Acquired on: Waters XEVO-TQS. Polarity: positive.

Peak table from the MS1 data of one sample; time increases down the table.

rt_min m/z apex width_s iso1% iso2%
7.63 672.194 8.9e7 16 - -
7.63 672.066 8.9e7 18 - -
7.63 627.838 8.7e7 18 - -
7.63 671.938 8.6e7 20 - -
7.63 672.322 8.3e7 16 - -
7.63 671.874 8.2e7 27 - -
7.63 672.386 7.3e7 10 - -
7.63 627.710 7.0e7 22 - -
7.63 671.746 6.9e7 16 - -
7.63 672.450 6.6e7 8 - -
7.63 671.682 6.3e7 10 - -
7.63 672.514 5.7e7 8 - -
7.63 628.606 5.7e7 8 - -
7.63 628.862 4.9e7 10 - -
7.66 821.390 1.3e8 6 - -
7.66 628.030 1.0e8 18 - -
7.66 628.094 9.8e7 18 - -
7.66 627.902 9.7e7 18 - -
7.66 822.030 9.7e7 16 - -
7.66 821.966 9.5e7 12 - -
7.66 628.158 9.4e7 18 - -
7.66 821.902 8.8e7 10 - -
7.66 628.350 8.7e7 16 - -
7.66 822.094 8.6e7 20 - -
7.66 627.774 8.1e7 20 - -
7.66 822.222 8.1e7 33 - -
7.66 822.286 7.6e7 33 - -
7.66 628.414 7.6e7 12 - -
7.66 628.478 7.1e7 12 - -
7.66 822.350 6.7e7 33 - -
7.66 822.414 6.5e7 29 - -
7.66 628.542 6.3e7 8 - -
7.66 584.571 6.1e7 8 - -
7.66 627.646 5.9e7 12 - -
7.66 628.798 5.3e7 8 - -
7.66 628.670 5.3e7 8 - -
7.66 584.635 5.0e7 8 - -
7.70 584.123 1.1e8 14 - -
7.70 584.187 1.0e8 16 - -
7.70 583.995 1.0e8 10 - -
7.70 584.059 1.0e8 12 - -
7.70 628.286 9.7e7 18 - -
7.70 584.251 9.6e7 12 - -
7.70 583.931 9.4e7 12 - -
7.70 584.315 9.3e7 12 - -
7.70 539.959 9.2e7 10 - -
7.70 583.867 9.2e7 12 - -
7.70 584.379 8.6e7 10 - -
7.70 583.803 8.5e7 10 - -
7.70 644.544 8.4e7 67 - -
7.70 583.739 7.6e7 10 - -
7.70 584.443 7.4e7 8 - -
7.70 583.675 6.6e7 8 - -
7.70 584.507 6.2e7 8 - -
7.73 540.215 9.7e7 10 - -
7.73 540.151 9.4e7 10 - -
7.73 540.023 9.3e7 10 - -
7.73 540.087 9.3e7 12 - -
7.73 540.279 8.7e7 10 - -
7.73 539.895 8.4e7 10 - -
7.73 539.831 8.0e7 10 - -
7.73 540.343 7.7e7 10 - -
7.73 540.407 7.2e7 8 - -
7.73 539.767 7.2e7 8 - -
7.73 540.471 5.8e7 8 - -
7.77 414.829 1.3e8 8 - -
7.77 414.637 1.3e8 8 - -
7.77 414.957 1.3e8 8 - -
7.77 414.573 1.3e8 8 - -
7.77 414.893 1.3e8 8 - -
7.77 414.509 1.3e8 8 - -
7.77 415.021 1.3e8 8 - -
7.77 414.445 1.2e8 8 - -
7.77 686.211 6.7e7 8 - -
7.77 686.083 6.7e7 8 - -
7.77 686.147 6.6e7 8 - -
7.77 686.019 6.5e7 8 - -
7.77 686.339 6.2e7 8 - -
7.77 685.891 6.1e7 8 - -
7.80 642.111 8.9e7 10 - -
7.80 642.175 8.8e7 10 - -
7.80 642.047 8.3e7 10 - -
7.80 642.239 8.3e7 10 - -
7.80 642.303 7.6e7 8 - -
7.80 641.919 7.3e7 8 - -
7.80 641.855 6.9e7 8 - -
7.80 642.367 6.6e7 8 - -
7.80 642.431 6.5e7 8 - -
7.80 686.275 6.4e7 8 - -
7.80 685.955 6.4e7 8 - -
7.80 641.727 5.9e7 8 - -
7.80 642.495 5.8e7 8 - -
7.83 641.983 7.2e7 8 - -
7.83 641.791 6.5e7 8 - -
7.87 598.268 8.3e7 8 - -
7.87 598.012 7.8e7 12 - -
7.87 598.140 7.8e7 10 - -
7.87 598.204 7.7e7 10 - -
7.87 598.076 7.6e7 10 - -
7.87 597.948 7.5e7 10 - -
7.87 598.396 7.1e7 10 - -
7.87 598.332 7.0e7 10 - -
7.87 597.884 6.9e7 10 - -
7.87 597.820 6.6e7 10 - -
7.87 597.756 6.4e7 8 - -
7.87 598.460 5.7e7 8 - -
7.87 597.692 5.3e7 8 - -
7.87 832.335 4.6e7 10 - -
7.87 832.399 4.6e7 10 - -
7.87 832.271 4.5e7 12 - -
7.87 849.360 3.9e7 27 - -
7.90 554.040 7.1e7 10 - -
7.90 554.232 7.0e7 8 - -
7.90 553.976 7.0e7 10 - -
7.90 553.848 6.9e7 10 - -
7.90 553.912 6.8e7 10 - -
7.90 554.168 6.7e7 10 - -
7.90 554.296 6.6e7 8 - -
7.90 553.784 6.6e7 8 - -
7.90 554.104 6.5e7 8 - -
7.90 788.171 5.9e7 29 - -
7.90 554.360 5.8e7 8 - -
7.90 744.136 5.6e7 24 - -
7.90 788.363 5.5e7 10 - -
7.90 788.299 5.4e7 27 - -
7.90 743.944 5.4e7 8 - -
7.90 744.200 5.4e7 12 - -
7.90 787.851 5.0e7 29 - -
7.90 744.264 4.8e7 10 - -
7.94 644.736 1.3e8 77 - -
7.94 644.608 1.1e8 69 - -
7.94 606.653 5.4e7 47 - -
7.94 744.072 5.3e7 12 - -
7.94 744.008 5.2e7 8 - -
7.94 743.880 4.7e7 8 - -
7.94 744.328 4.7e7 8 - -
7.97 700.164 5.9e7 24 - -
7.97 699.972 5.8e7 27 - -
7.97 700.292 5.6e7 18 - -
7.97 700.356 5.2e7 22 - -
7.97 699.780 5.1e7 22 - -
7.97 510.197 5.1e7 8 - -
7.97 510.069 5.0e7 8 - -
7.97 700.420 4.7e7 8 - -
7.97 509.877 4.5e7 8 - -
7.97 606.973 3.8e7 22 - -
8.00 606.141 1.3e8 75 - -
8.00 606.717 5.0e7 39 - -
8.00 699.844 5.0e7 27 - -
8.04 358.121 9.3e7 22 - -
8.04 603.388 7.1e7 61 - -
8.04 612.093 5.7e7 18 - -
8.04 611.901 5.4e7 20 - -
8.04 646.336 5.4e7 47 - -
8.04 611.965 5.2e7 22 - -
8.04 612.221 4.9e7 16 - -
8.04 611.773 4.6e7 18 - -
8.04 612.349 4.4e7 10 - -
8.04 611.709 4.2e7 14 - -
8.04 624.510 3.7e7 14 - -
8.07 612.157 5.7e7 20 - -
8.07 612.029 5.4e7 22 - -
8.07 611.837 5.0e7 12 - -
8.07 612.285 4.8e7 18 - -
8.07 849.872 4.3e7 31 - -
8.07 176.794 4.0e7 20 - -
8.07 612.477 4.0e7 10 - -
8.11 551.672 4.4e7 22 - -
8.11 176.922 4.3e7 27 - -
8.11 177.050 4.3e7 22 - -
8.11 177.114 4.2e7 22 - -
8.11 584.123 3.6e7 10 - -
8.11 607.165 3.4e7 12 - -
8.14 551.608 4.8e7 33 - -
8.14 177.242 4.0e7 14 - -
8.14 607.101 3.6e7 22 - -
8.17 606.204 1.3e8 75 - -
8.17 606.333 1.2e8 75 - -
8.17 251.872 5.3e7 33 - -
8.17 606.781 4.5e7 29 - -
8.17 628.350 4.4e7 35 - -
8.17 849.296 4.2e7 31 - -
8.17 847.632 4.2e7 22 - -
8.21 414.765 7.8e7 22 - -
8.21 414.701 7.7e7 22 - -
8.21 414.829 7.5e7 12 - -
8.21 414.893 7.5e7 10 - -
8.21 849.168 4.8e7 31 - -
8.21 252.064 4.8e7 22 - -
8.21 820.814 3.6e7 8 - -
8.21 551.736 3.4e7 14 - -
8.24 606.012 1.3e8 75 - -
8.24 606.396 1.1e8 71 - -
8.24 550.520 9.1e7 80 - -
8.24 251.744 6.2e7 31 - -
8.24 251.936 5.5e7 31 - -
8.24 251.680 5.4e7 31 - -
8.24 251.552 5.3e7 31 - -
8.24 252.000 5.1e7 22 - -
8.24 671.746 4.7e7 24 - -
